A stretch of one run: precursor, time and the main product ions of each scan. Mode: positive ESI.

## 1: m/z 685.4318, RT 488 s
strong (>30%): 685.437
medium (5-30%): 158.966 186.936 199.101 226.958 265.957 295.098 311.288 316.110 317.226 323.230 357.191 521.717 529.826 556.369 567.266 615.441 643.422

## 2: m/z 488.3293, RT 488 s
strong (>30%): 98.104 122.095 154.887 187.094 202.126 242.995 284.151 349.150 357.248 360.305 361.208 374.237 376.246 391.297 485.132 485.768 486.352 486.405

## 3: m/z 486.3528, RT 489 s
strong (>30%): 374.231 375.235 486.358
medium (5-30%): 166.088 184.894 187.925 193.934 210.753 239.037 262.112 269.147 282.821 307.249 312.363 319.314 359.052 458.790 472.192

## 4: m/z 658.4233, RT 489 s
strong (>30%): 117.072 161.022 200.146 201.129 226.093 228.140 246.151 262.125 269.160 274.146 292.153 293.158 486.288 545.457 589.803 598.421 599.413 655.502

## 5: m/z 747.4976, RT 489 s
strong (>30%): 687.479 709.380 711.393 744.542 747.504
medium (5-30%): 233.083 234.087 251.092 252.094 269.106 270.113 515.336 576.342 635.372 686.475 693.354 710.386 745.493

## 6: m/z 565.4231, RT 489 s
strong (>30%): 226.951 563.381 565.428
medium (5-30%): 98.031 105.068 132.114 158.963 167.896 175.002 184.904 223.036 248.139 249.135 281.307 304.048 308.164 414.178 436.969

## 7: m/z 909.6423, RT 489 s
strong (>30%): 226.954 909.644
medium (5-30%): 135.007 158.963 200.959 243.942 284.269 324.208 362.934 364.899 377.035 429.199 459.784 467.248 515.341 523.446 733.514 747.596

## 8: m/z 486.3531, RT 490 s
strong (>30%): 374.232 486.354
medium (5-30%): 129.993 132.868 140.059 203.126 212.171 216.920 244.097 262.107 263.114 299.832 313.169 350.229 352.169 375.236 414.167 433.262

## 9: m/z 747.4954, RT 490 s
strong (>30%): 187.080 251.095 269.106 693.350 709.378 710.383 711.383 744.543 747.501
medium (5-30%): 205.087 226.953 233.084 252.100 684.505 687.500 694.339 695.356 745.552

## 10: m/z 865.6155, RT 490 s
strong (>30%): 865.626
medium (5-30%): 150.092 177.109 203.211 243.950 274.149 283.273 320.873 438.739 482.763 576.886 690.413 690.449 803.996 808.149 837.291 849.457 863.641

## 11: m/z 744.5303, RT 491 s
strong (>30%): 158.966 187.075 205.088 216.135 223.097 234.152 244.132 251.094 269.101 288.141 309.154 397.235 460.266 572.390 575.347 684.524 687.488 709.399

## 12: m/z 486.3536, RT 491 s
strong (>30%): 374.228 375.233 486.358
medium (5-30%): 142.944 147.112 185.892 202.123 231.948 249.129 262.106 333.174 374.137 376.253 380.458 425.192 434.285 459.344 470.363

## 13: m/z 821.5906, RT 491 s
strong (>30%): 821.593
medium (5-30%): 156.140 158.961 159.166 161.136 226.953 293.271 323.287 331.212 337.844 433.518 477.803 482.159 486.355 495.284 685.436 758.013 771.503

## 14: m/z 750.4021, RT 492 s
strong (>30%): 251.095 709.378 710.382 711.383 747.508
medium (5-30%): 118.073 177.127 187.078 233.089 575.328 688.486 693.352 693.364 694.367 712.378 713.385 748.479 748.514

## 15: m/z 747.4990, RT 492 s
strong (>30%): 251.095 709.385 710.380 744.536 745.540 747.499
medium (5-30%): 233.080 235.157 319.172 409.349 515.338 631.442 684.491 687.490 693.339 709.502 711.382 745.494

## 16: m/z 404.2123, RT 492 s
strong (>30%): 143.007 162.093 176.105 190.122 191.125 404.218
medium (5-30%): 107.037 144.008 145.003 148.074 163.127 177.114 184.886 221.979 232.172 278.089 283.261 346.147

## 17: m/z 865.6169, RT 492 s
strong (>30%): 865.623
medium (5-30%): 181.059 197.985 202.176 226.957 250.898 257.923 263.088 294.121 301.913 326.865 360.252 391.803 400.323 667.866 804.520 834.315 862.634

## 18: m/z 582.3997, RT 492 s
strong (>30%): 582.403
medium (5-30%): 173.080 184.890 226.943 238.191 267.976 275.122 282.271 314.367 329.208 349.209 360.879 457.235 463.289 541.433 579.091 579.340 580.383

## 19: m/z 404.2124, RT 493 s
strong (>30%): 143.007 145.005 176.107 190.123 318.109
medium (5-30%): 119.087 144.011 162.093 162.148 177.109 191.126 209.126 218.151 232.166 233.171 278.073 279.076 283.260

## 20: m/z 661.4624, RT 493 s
strong (>30%): 439.200 550.348 661.461
medium (5-30%): 184.889 223.147 269.155 292.164 335.262 377.196 383.139 487.323 496.273 549.345 551.331 577.463 599.429 601.439 659.457

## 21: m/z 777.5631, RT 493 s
strong (>30%): 777.568
medium (5-30%): 129.990 141.167 168.081 197.976 237.074 238.919 244.984 287.151 323.276 350.239 421.452 444.308 566.236 663.430 715.570 742.443 775.538

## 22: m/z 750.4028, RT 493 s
strong (>30%): 709.380 710.383
medium (5-30%): 243.944 251.093 269.094 321.257 653.316 655.331 685.430 693.318 693.354 694.359 695.350 711.380 712.380 747.483 747.510 748.500

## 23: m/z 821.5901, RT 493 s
strong (>30%): 821.597
medium (5-30%): 144.081 161.107 164.138 184.892 227.951 243.945 248.134 255.938 270.975 283.269 336.926 343.194 384.841 685.442 719.169 818.558 818.659

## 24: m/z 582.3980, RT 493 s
strong (>30%): 582.399
medium (5-30%): 129.985 184.890 226.955 282.278 292.130 312.183 369.271 371.151 409.965 412.224 415.326 491.362 559.362 579.387 579.431 580.399 580.629

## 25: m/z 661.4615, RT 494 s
strong (>30%): 495.269 659.459 661.466
medium (5-30%): 151.075 158.967 207.063 225.077 265.076 333.143 383.141 417.275 437.218 439.197 549.333 550.328 551.329 577.464 599.431

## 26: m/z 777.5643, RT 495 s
strong (>30%): 777.560
medium (5-30%): 187.118 199.123 214.933 283.267 288.148 320.850 346.887 385.169 392.866 411.949 473.847 514.787 642.930 700.492 718.506 721.325 775.548

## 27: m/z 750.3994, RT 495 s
strong (>30%): 709.377 710.378 711.374
medium (5-30%): 185.035 251.092 252.098 413.270 414.271 653.335 663.464 685.437 687.476 693.347 695.349 712.378 713.373 747.494 748.521

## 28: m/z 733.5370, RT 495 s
strong (>30%): 733.539
medium (5-30%): 107.968 152.923 175.953 207.147 226.953 284.812 338.260 379.921 395.189 431.228 480.826 495.263 550.360 550.663 572.375 688.576 731.569

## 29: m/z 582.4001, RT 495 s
strong (>30%): 582.399
medium (5-30%): 113.064 122.097 156.154 174.938 226.952 233.155 240.932 309.127 344.855 371.151 395.217 403.838 467.242 545.905 546.770 571.714 579.360

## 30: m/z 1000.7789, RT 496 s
strong (>30%): 495.266 496.270 551.327 607.390 663.452
medium (5-30%): 184.892 383.143 439.203 440.206 497.269 552.332 553.338 608.396 664.456 665.464
weak (<5%): 337.094 609.396 666.434

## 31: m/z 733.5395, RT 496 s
strong (>30%): 733.543
medium (5-30%): 107.967 115.090 152.078 191.056 191.188 218.917 243.960 294.940 321.139 352.788 362.229 365.251 388.233 439.213 632.857 637.713 688.435

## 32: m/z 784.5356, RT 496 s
strong (>30%): 122.097
medium (5-30%): 123.095 124.088 125.111 226.955 242.920 282.951 310.837 353.128 381.883 414.267 439.209 495.172 495.268 496.277 607.377 782.542
weak (<5%): 334.159

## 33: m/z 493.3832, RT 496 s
strong (>30%): 156.951 381.261
medium (5-30%): 158.960 198.867 224.888 250.771 251.127 252.875 266.823 276.784 283.249 304.783 318.712 318.793 361.332 382.288 446.290 491.247

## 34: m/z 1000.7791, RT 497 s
strong (>30%): 495.266 496.270 551.327 607.391 608.398 663.452 664.463
medium (5-30%): 226.947 337.280 383.142 439.203 440.206 441.220 552.334 553.328 554.332 609.387 665.452

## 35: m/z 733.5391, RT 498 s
strong (>30%): 689.448 733.549
medium (5-30%): 107.966 135.007 144.108 158.973 162.087 256.910 294.158 375.158 495.291 512.280 522.661 551.341 662.343 662.459 690.432 693.447

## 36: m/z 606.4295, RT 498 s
strong (>30%): 98.989 122.099 130.170 161.093 167.910 171.116 189.134 218.129 228.039 258.151 265.122 269.081 283.297 499.763 539.369 603.409 604.422 606.431

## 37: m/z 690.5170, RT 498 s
strong (>30%): 687.441 688.446
medium (5-30%): 607.394 686.437 690.524
weak (<5%): 147.997 150.939 196.874 205.096 229.083 246.260 265.962 340.200 353.263 443.243 478.016 632.432 687.703

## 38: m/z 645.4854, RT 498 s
strong (>30%): 645.490
medium (5-30%): 559.880 643.408
weak (<5%): 137.104 183.925 189.165 224.217 251.844 284.255 311.125 371.174 376.686 405.211 405.352 473.094 576.369 643.608 643.789

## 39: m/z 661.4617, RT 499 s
strong (>30%): 225.076 439.202 495.267 549.338 551.330 661.468
medium (5-30%): 161.061 179.072 207.068 327.075 328.080 383.137 440.205 489.321 496.265 601.441 608.385 658.499

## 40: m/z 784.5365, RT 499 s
strong (>30%): 122.097
medium (5-30%): 107.073 123.096 124.089 226.952 440.209 495.271 496.268 551.308 551.340 608.400
weak (<5%): 359.889 439.214 453.793 552.321 676.436 685.429 780.183

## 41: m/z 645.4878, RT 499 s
strong (>30%): 645.489
medium (5-30%): 116.060 197.092 213.117 227.027 236.982 240.966 302.165 391.692 442.267 457.936 554.210 562.406 575.428 577.396 641.932 643.417 643.462

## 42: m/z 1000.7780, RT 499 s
strong (>30%): 337.100 495.267 496.272 551.333 552.337 607.393 663.456 664.460
medium (5-30%): 307.101 336.258 383.143 439.199 497.279 576.885 606.736 608.393 609.400 665.462

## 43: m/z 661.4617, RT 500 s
strong (>30%): 207.064 225.077 327.077 383.140 439.202 489.321 495.265 549.337 551.324 601.446 661.467
medium (5-30%): 133.065 161.060 179.072 189.055 377.192 440.211 552.333

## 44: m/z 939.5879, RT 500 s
strong (>30%): 939.592
weak (<5%): 219.177 220.184 226.951 277.134 277.160 343.136 415.176 443.246 537.397 583.384 631.394 639.419 640.424 661.412 662.415 712.024 719.455

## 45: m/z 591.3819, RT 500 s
strong (>30%): 481.274 591.386
medium (5-30%): 139.078 149.059 193.045 213.073 214.079 309.019 311.308 367.152 405.183 479.246 480.248 533.381 583.991 588.784 589.323 589.430

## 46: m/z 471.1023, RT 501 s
strong (>30%): 172.115
medium (5-30%): 116.053 118.065 128.139 162.044 173.112 173.127 197.976 204.084 268.005 284.007 286.023 316.077 385.146 426.440 469.318 469.394 471.103

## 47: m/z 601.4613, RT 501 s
strong (>30%): 601.469
medium (5-30%): 107.968 129.993 158.966 186.903 200.956 243.938 320.847 366.268 367.220 387.219 398.886 570.307 598.923 599.343 599.375 599.409 599.445

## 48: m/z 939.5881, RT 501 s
strong (>30%): 939.593
medium (5-30%): 217.103 219.177 226.954 279.192
weak (<5%): 139.137 186.101 220.174 233.192 279.094 526.994 559.659 661.403 662.407 685.436 770.381 816.054 937.639

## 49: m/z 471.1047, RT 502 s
strong (>30%): 172.117 259.116 469.381
medium (5-30%): 100.921 116.054 117.053 118.047 129.988 171.142 171.955 173.118 174.112 281.891 288.028 295.929 304.217 408.785 424.334

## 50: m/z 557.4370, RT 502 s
strong (>30%): 557.441
medium (5-30%): 107.969 150.014 161.022 184.884 213.777 216.929 255.067 288.972 303.166 311.298 311.347 478.286 488.328 531.224 554.182 554.468 554.875

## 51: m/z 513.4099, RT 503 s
strong (>30%): 513.415
medium (5-30%): 134.110 142.942 158.973 172.112 184.976 226.971 255.159 262.866 330.213 363.789 377.916 473.099 475.136 510.404 510.852 511.331 511.817

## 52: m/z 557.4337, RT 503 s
strong (>30%): 128.956 136.111 140.962 158.963 218.920 226.953 283.264 287.078 311.299 324.129 353.941 429.240 484.356 525.985 554.370 554.841 554.875 555.369

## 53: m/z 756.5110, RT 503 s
strong (>30%): 685.433 686.449
medium (5-30%): 178.072 191.139 249.120 252.091 299.081 334.906 374.234 425.212 439.204 608.395 670.482 685.504 687.436 712.381 713.390 752.529

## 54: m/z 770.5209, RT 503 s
strong (>30%): 108.081 109.078
medium (5-30%): 101.930 108.049 110.081 158.967 226.952 299.236 400.259 439.205 490.221 495.257 551.328 552.328 602.381 685.415 715.494 768.507

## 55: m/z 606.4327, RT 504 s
strong (>30%): 135.005 149.101 192.059 263.153 276.165 282.284 304.157 322.167 323.175 434.291 603.411 604.403 604.487
medium (5-30%): 153.949 158.965 219.138 587.875 606.440

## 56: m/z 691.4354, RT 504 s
strong (>30%): 205.087 233.079 251.093 519.295 687.449 688.448 689.517 691.436
medium (5-30%): 206.090 223.100 325.171 347.141 407.172 579.314 631.412 688.594 689.455 689.480

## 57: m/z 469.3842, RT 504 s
strong (>30%): 172.117 469.388
medium (5-30%): 94.993 116.055 122.099 129.984 134.147 158.971 173.116 173.145 174.120 184.879 190.142 231.245 258.861 302.820 420.931 453.375

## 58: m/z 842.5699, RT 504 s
strong (>30%): 842.572
medium (5-30%): 176.145 182.194 227.145 254.159 282.150 300.155 346.168 348.172 587.350 602.388 670.458 671.431 686.448 761.601 774.519 782.546 839.609

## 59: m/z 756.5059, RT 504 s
strong (>30%): 685.436 686.450 688.437 696.367 712.388
medium (5-30%): 141.059 145.068 226.950 251.094 317.180 551.329 585.427 670.374 695.341 711.379 713.379 753.490 754.534

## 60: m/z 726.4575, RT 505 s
strong (>30%): 685.438 686.440
medium (5-30%): 687.443
weak (<5%): 688.439

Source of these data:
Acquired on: maXis
Method: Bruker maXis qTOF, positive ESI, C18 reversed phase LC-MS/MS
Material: natural product library compound MLS001142796
Run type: standard
Title: NIH Natural Products Library
